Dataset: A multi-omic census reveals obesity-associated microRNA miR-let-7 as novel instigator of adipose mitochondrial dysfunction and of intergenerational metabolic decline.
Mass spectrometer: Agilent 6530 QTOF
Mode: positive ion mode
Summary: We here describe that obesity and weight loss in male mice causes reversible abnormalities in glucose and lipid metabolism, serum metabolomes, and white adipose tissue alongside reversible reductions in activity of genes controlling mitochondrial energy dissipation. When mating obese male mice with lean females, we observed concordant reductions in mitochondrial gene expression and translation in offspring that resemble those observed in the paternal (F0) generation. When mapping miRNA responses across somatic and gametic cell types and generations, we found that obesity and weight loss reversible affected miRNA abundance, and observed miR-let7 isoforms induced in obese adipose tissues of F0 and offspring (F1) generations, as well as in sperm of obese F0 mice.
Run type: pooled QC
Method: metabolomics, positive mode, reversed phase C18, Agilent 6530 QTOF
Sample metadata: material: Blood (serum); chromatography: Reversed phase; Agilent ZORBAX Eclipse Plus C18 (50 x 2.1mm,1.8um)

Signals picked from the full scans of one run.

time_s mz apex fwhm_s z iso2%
546 473.1366 6.0e2 6 - -
546 936.7507 5.7e2 9 - -
547 434.1992 1.2e3 15 - -
547 239.1502 1.1e3 14 - -
547 474.3145 6.4e2 2 - -
547 540.4418 5.6e2 4 - -
547 546.4014 5.5e2 3 - -
547 567.3092 5.1e2 3 - -
547 312.3212 5.1e2 3 - -
547 562.5559 4.0e2 2 - -
547 131.1623 1.1e3 20 - -
547 767.5332 8.7e2 19 - -
547 343.3739 8.7e2 25 - -
547 512.4144 7.0e2 2 - -
547 394.3365 6.4e2 4 - -
547 496.4255 4.9e2 2 - -
547 565.3245 1.2e3 3 - -
547 328.3832 1.1e3 5 - -
547 326.5736 9.4e2 4 - -
547 173.0769 9.1e2 9 - -
547 131.9608 5.2e2 5 - -
547 748.4344 4.0e2 3 - -
548 341.2657 8.7e2 11 - -
548 452.3922 7.2e2 7 - -
548 927.7307 6.8e2 3 - -
548 502.1701 6.8e2 15 - -
548 272.2563 5.9e2 3 - -
548 141.1599 5.6e2 4 - -
548 727.4650 5.6e2 3 - -
548 179.1286 5.1e2 4 - -
548 766.5305 1.6e3 25 - -
548 159.0250 1.5e3 19 - -
548 459.2732 1.3e3 2 - -
548 106.0836 9.1e2 13 - -
548 581.3008 8.0e2 11 - -
548 370.2506 7.7e2 4 - -
548 503.1503 7.7e2 4 - -
548 984.7320 7.4e2 4 - -
548 106.0407 6.7e2 6 - -
548 586.3973 6.2e2 3 - -
548 637.2917 4.3e2 4 - -
548 372.2213 4.0e2 2 - -
548 158.1537 1.6e3 47 - -
548 678.4757 1.4e3 26 - -
548 331.2084 1.3e3 15 - -
548 143.9605 1.2e3 2 - -
548 427.2958 1.1e3 5 - -
548 337.1576 6.4e2 3 - -
548 305.2996 6.1e2 6 - -
548 922.7995 6.0e2 3 - -
548 1006.7477 5.9e2 9 - -
548 432.2543 5.4e2 4 - -
548 474.3032 5.2e2 2 - -
549 873.6153 9.5e2 9 - -
549 102.0820 8.9e2 17 - -
549 469.3221 8.2e2 3 - -
549 1000.6901 7.6e2 3 - -
549 811.5702 7.3e2 10 - -
549 566.3253 6.3e2 6 - -
549 986.7233 5.3e2 7 - -
549 412.2931 5.3e2 6 - -
549 562.3673 4.5e2 2 - -
549 226.1125 4.5e2 3 - -
549 140.9941 4.4e2 4 - -
549 560.3683 1.2e3 9 - -
549 116.1071 1.0e3 20 - -
549 679.4701 9.3e2 5 - -
549 993.7430 8.2e2 10 - -
549 723.5054 8.1e2 16 - -
549 212.1276 7.4e2 5 - -
549 922.7758 6.0e2 4 - -
549 380.3317 5.2e2 3 - -
549 616.4578 4.9e2 2 - -
549 644.4857 4.6e2 3 - -
549 746.8851 4.1e2 4 - -
549 271.1536 1.5e3 23 - -
549 294.1776 1.5e3 4 - -
549 273.1692 1.3e3 4 - -
549 284.3294 1.1e3 9 - -
549 543.3863 8.0e2 7 - -
549 102.2384 7.4e2 18 - -
549 567.2923 6.6e2 9 - -
549 927.7220 6.4e2 2 - -
550 242.9281 1.6e3 4 - -
550 499.3580 1.0e3 4 - -
550 650.8496 9.3e2 18 - -
550 1042.7966 7.0e2 2 - -
550 328.1972 5.9e2 5 - -
550 408.3581 5.2e2 10 - -
550 360.3398 1.6e3 10 - -
550 486.1937 8.0e2 5 - -
550 132.1012 7.1e2 9 - -
550 101.1560 5.9e2 6 - -
550 362.3338 5.7e2 2 - -
550 923.7855 5.3e2 4 - -
550 987.7334 4.9e2 5 - -
550 360.3430 1.2e3 4 - -
550 104.0381 1.1e3 11 - -
550 411.3097 8.9e2 6 - -
550 494.4040 7.5e2 3 - -
550 500.3726 7.3e2 18 - -
550 895.4910 6.8e2 8 - -
550 439.2757 6.4e2 2 - -
550 313.1695 6.0e2 2 - -
550 444.3006 6.0e2 3 - -
550 105.0415 5.3e2 2 - -
550 556.8571 4.8e2 4 - -
550 387.2347 4.5e2 4 - -
550 678.8977 4.5e2 2 - -
551 663.4507 1.4e3 10 - -
551 992.7461 1.2e3 24 - -
551 143.9591 1.1e3 6 - -
551 108.0797 1.0e3 19 - -
551 353.3403 5.7e2 8 - -
551 452.2052 5.7e2 6 - -
551 928.7223 5.5e2 6 - -
551 686.4290 3.9e2 4 - -
551 901.4353 1.1e3 27 - -
551 468.3995 1.0e3 4 - -
551 368.4272 8.1e2 3 - -
551 546.3938 7.4e2 13 - -
551 970.7416 7.2e2 9 - -
551 92.9339 6.9e2 5 - -
551 727.4570 6.8e2 5 - -
551 486.2031 6.6e2 3 - -
551 496.4158 6.0e2 3 - -
551 998.6989 1.8e3 21 - -
551 565.3236 1.2e3 11 - -
551 425.3484 1.1e3 4 - -
551 434.1934 1.1e3 2 - -
551 771.4867 6.8e2 10 - -
551 337.1628 6.3e2 3 - -
551 916.4091 5.8e2 4 - -
551 666.8126 5.8e2 4 - -
551 505.3240 5.7e2 3 - -
551 558.4144 5.5e2 5 - -
551 517.3568 4.4e2 4 - -
551 490.3064 4.2e2 7 - -
551 186.2207 4.2e2 5 - -
552 294.1764 1.4e3 5 - -
552 270.9771 9.2e2 1 - -
552 452.3834 6.3e2 6 - -
552 723.4974 6.2e2 3 - -
552 695.3390 5.3e2 7 - -
552 272.2562 5.3e2 4 - -
552 577.2605 4.9e2 4 - -
552 113.0616 4.5e2 5 - -
552 1014.6741 1.3e3 40 - -
552 944.9979 1.3e3 9 - -
552 331.2105 1.1e3 5 - -
552 167.0348 1.0e3 23 - -
552 309.1312 9.7e2 8 - -
552 487.1731 8.6e2 5 - -
552 72.0887 5.7e2 7 - -
552 389.2438 5.7e2 5 - -
552 462.8556 5.1e2 5 - -
552 91.5048 4.8e2 5 - -
553 304.2988 1.5e3 34 - -
553 459.2805 1.4e3 10 - -
553 634.4503 9.4e2 10 1 -
553 480.5492 9.0e2 5 - -
553 215.1243 8.9e2 4 - -
553 256.1822 8.2e2 5 - -
553 924.0198 6.7e2 8 - -
553 543.3778 5.5e2 5 - -
553 512.4064 5.2e2 4 - -
553 414.3152 4.3e2 4 - -
554 385.1805 1.2e3 18 - -
554 144.0334 8.2e2 4 - -
554 393.2957 7.8e2 3 - -
554 469.3199 6.8e2 4 - -
554 216.9209 6.4e2 3 - -
554 970.7306 6.4e2 5 - -
554 473.1276 6.2e2 3 - -
554 440.3131 5.2e2 4 - -
554 407.2071 1.2e3 11 - -
554 406.3020 1.1e3 16 - -
554 270.9803 1.0e3 12 - -
554 200.2373 9.3e2 7 - -
554 425.2977 9.2e2 4 - -
554 1042.7853 7.4e2 5 - -
554 624.8486 5.4e2 9 - -
554 542.9272 5.4e2 4 - -
554 171.0691 1.4e3 13 - -
554 327.1935 1.3e3 12 - -
554 561.3716 6.8e2 14 - -
554 922.7830 6.6e2 7 - -
554 104.0653 6.5e2 4 - -
554 361.3444 5.5e2 10 - -
554 758.2243 5.4e2 19 - -
554 374.2162 4.9e2 4 - -
554 717.5007 4.3e2 3 - -
555 356.3507 7.3e2 6 - -
555 957.6699 6.8e2 3 - -
555 140.0692 6.2e2 13 - -
555 474.9367 6.1e2 3 - -
555 450.3307 4.2e2 3 - -
555 503.1489 1.1e3 5 - -
555 447.8950 5.6e2 4 - -
555 214.2535 5.0e2 4 - -
555 815.5106 4.4e2 5 - -
555 746.4248 4.4e2 3 - -
555 276.1691 1.8e3 31 - -
555 325.2903 6.2e2 3 - -
555 102.2370 6.1e2 2 - -
555 425.2185 5.7e2 2 - -
555 759.2210 5.2e2 5 - -
555 583.8678 4.4e2 3 - -
555 1016.7054 3.9e2 4 - -
556 448.3478 1.4e3 13 - -
556 383.2035 1.3e3 10 1 -
556 106.9559 9.1e2 9 - -
556 341.2618 8.6e2 4 - -
556 150.1139 7.5e2 7 - -
556 590.4294 7.4e2 2 - -
556 563.3608 6.5e2 3 - -
556 917.4048 6.3e2 19 1 -
556 92.9334 5.8e2 6 - -
556 106.0393 5.4e2 3 - -
556 362.3408 5.3e2 5 - -
556 770.8495 1.2e3 16 - -
556 332.3307 1.1e3 10 - -
556 990.7784 6.8e2 11 - -
556 896.4738 5.7e2 8 - -
556 488.8653 5.4e2 4 - -
556 330.1954 5.3e2 4 - -
556 639.3967 3.9e2 2 - -
556 243.1325 1.0e3 3 - -
556 927.7193 7.3e2 3 1 -
556 439.2854 7.3e2 4 - -
556 1000.7131 6.9e2 5 1 -
556 447.9024 6.1e2 8 - -
556 943.7149 5.7e2 5 - -
556 313.1723 5.2e2 6 - -
556 628.4845 4.5e2 3 - -
557 434.1970 9.4e2 12 - -
557 916.4219 8.5e2 15 - -
557 503.1595 7.3e2 2 - -
557 473.1402 6.7e2 5 - -
557 964.7878 6.6e2 4 - -
557 482.3930 5.2e2 3 - -
557 944.7042 5.0e2 2 - -
557 666.8106 4.8e2 2 - -
557 634.4550 1.1e3 16 - -
557 460.2807 8.5e2 9 - -
557 718.8347 7.4e2 13 - -
557 614.4627 5.1e2 8 - -
557 288.1762 4.7e2 2 - -
557 804.4793 4.2e2 3 - -
557 271.1528 1.2e3 8 - -
557 144.0367 1.0e3 2 - -
557 969.7296 8.7e2 15 - -
557 771.4752 8.7e2 5 - -
557 106.0850 8.0e2 11 - -
557 685.4381 7.2e2 2 - -
557 971.7249 6.1e2 8 - -
557 958.6770 5.0e2 8 - -
557 543.3784 4.4e2 4 - -
557 551.3547 4.2e2 5 - -
558 906.8304 8.6e2 6 - -
558 326.8791 8.1e2 4 - -
558 179.1277 7.9e2 17 - -
558 530.8398 5.5e2 5 - -
558 598.8279 3.9e2 2 - -
558 509.2871 1.4e3 10 - -
558 810.5581 1.2e3 24 - -
558 383.2068 1.0e3 3 - -
558 514.8728 1.0e3 20 - -
558 468.4114 9.9e2 15 - -
558 393.2948 7.6e2 9 - -
558 172.0934 6.2e2 2 - -
558 651.8638 5.5e2 3 - -
558 787.8318 5.3e2 2 - -
558 870.7769 3.9e2 7 - -
558 352.3388 1.4e3 15 - -
558 418.3020 1.2e3 17 - -
558 215.1232 1.2e3 4 - -
558 284.3277 1.0e3 5 - -
558 425.3552 8.7e2 3 - -
558 985.7090 8.1e2 12 - -
558 590.4209 7.9e2 3 - -
558 1042.7911 6.4e2 3 - -
558 374.2123 6.0e2 5 - -
558 304.1730 5.9e2 4 - -
558 212.1161 5.2e2 2 - -
558 305.1575 4.7e2 4 - -
558 62.9310 4.1e2 9 - -
559 456.3120 1.1e3 9 - -
559 992.7376 8.5e2 10 - -
559 854.8097 6.4e2 31 - -
559 158.0937 5.8e2 8 - -
559 970.7422 5.4e2 2 - -
559 490.2954 5.1e2 2 - -
559 512.4155 4.7e2 2 - -
559 717.1204 3.8e2 2 - -
559 663.4537 1.1e3 11 - -
559 131.1633 1.0e3 7 - -
559 310.9124 8.8e2 19 - -
559 151.0923 8.4e2 4 - -
559 811.5578 7.7e2 8 - -
559 1015.6993 7.2e2 3 - -
559 941.7081 6.9e2 6 - -
559 771.4874 6.4e2 4 - -
559 561.3583 5.9e2 7 - -
559 474.9467 5.3e2 4 - -
559 272.2636 4.7e2 8 - -
559 370.2503 1.0e3 12 - -
559 582.8615 1.0e3 44 - -
559 243.9411 1.0e3 4 - -
559 115.0834 5.6e2 18 - -
559 1006.7537 5.4e2 8 - -
559 666.8217 5.4e2 6 - -
559 902.4342 5.0e2 2 - -
559 109.0746 4.2e2 4 - -
560 405.3028 1.5e3 6 - -
560 435.3331 1.4e3 12 - -
560 894.4868 1.3e3 17 1 -
560 944.9948 1.2e3 30 - -
560 983.7164 1.2e3 21 1 -
560 471.2719 1.2e3 15 - -
560 216.9217 8.7e2 8 - -
560 332.2081 7.5e2 12 - -
560 452.3913 4.4e2 5 - -
560 150.1131 7.0e2 3 - -
560 337.1598 6.9e2 11 - -
560 469.3235 6.6e2 4 - -
560 992.7559 6.3e2 3 - -
560 978.7472 5.0e2 4 - -
561 469.3147 6.3e2 4 - -
561 590.4312 5.7e2 4 - -
561 139.1203 5.5e2 12 - -
561 570.4412 4.6e2 4 - -
561 928.7195 4.2e2 6 - -
562 446.8897 1.2e3 17 - -
562 326.8766 6.7e2 3 - -
562 760.2199 5.6e2 4 - -
562 515.8849 5.1e2 7 - -
562 591.4172 5.0e2 5 - -
562 971.7077 5.0e2 5 1 -
562 473.1322 4.7e2 2 - -
562 960.9537 4.7e2 3 - -
562 408.3665 4.7e2 5 - -
562 758.2113 4.3e2 3 - -
562 147.1116 1.2e3 30 - -
562 328.3832 9.4e2 8 - -
562 487.1704 9.3e2 16 - -
562 509.2817 8.6e2 7 1 -
562 502.1657 8.0e2 11 - -
562 650.8451 7.8e2 4 - -
562 1011.6868 5.7e2 5 - -
562 361.2123 5.5e2 5 - -
562 474.2995 5.4e2 4 - -
562 786.8345 5.0e2 3 - -
562 496.4147 4.9e2 4 - -
562 378.9012 1.1e3 23 - -
562 407.2124 6.6e2 5 - -
562 1027.6487 6.6e2 20 - -
562 80.9484 6.5e2 12 - -
562 854.5801 5.5e2 13 - -
562 369.4248 5.3e2 7 - -
562 205.1407 5.3e2 4 - -
562 352.8971 5.1e2 4 - -
562 251.1827 4.9e2 6 - -
562 174.9377 4.6e2 8 - -
563 147.0766 1.8e3 20 - -
563 215.1263 1.1e3 9 - -
563 901.4293 9.8e2 15 - -
563 104.0373 9.7e2 14 - -
563 256.1776 5.7e2 5 - -
563 727.4540 5.7e2 6 - -
563 379.9127 5.2e2 7 - -
564 391.2807 1.6e3 3 - -
564 173.0770 9.6e2 7 - -
564 149.1244 9.5e2 5 - -
564 329.1949 9.1e2 10 - -
564 383.2013 8.6e2 8 - -
564 270.9758 6.4e2 5 - -
564 684.2026 5.4e2 8 - -
564 335.2152 5.4e2 4 - -
564 98.0616 5.0e2 3 - -
564 276.1667 1.4e3 5 - -
564 368.4233 1.3e3 19 - -
564 131.1613 9.5e2 10 - -
564 229.2745 9.0e2 7 - -
564 429.3102 8.4e2 10 - -
564 894.4961 8.3e2 9 - -
564 194.1400 7.2e2 6 - -
564 679.4670 7.1e2 7 - -
564 131.9614 5.5e2 7 - -
564 685.4280 5.1e2 4 - -
564 162.9057 5.0e2 5 - -
565 274.2712 9.7e2 5 - -
565 917.4105 8.6e2 9 - -
565 105.0416 6.8e2 22 - -
565 447.9015 5.4e2 5 - -
565 373.2069 5.3e2 3 - -
565 445.2749 5.1e2 5 - -
565 551.6320 4.6e2 4 - -
565 964.7845 4.2e2 3 - -
565 918.4006 4.2e2 5 - -
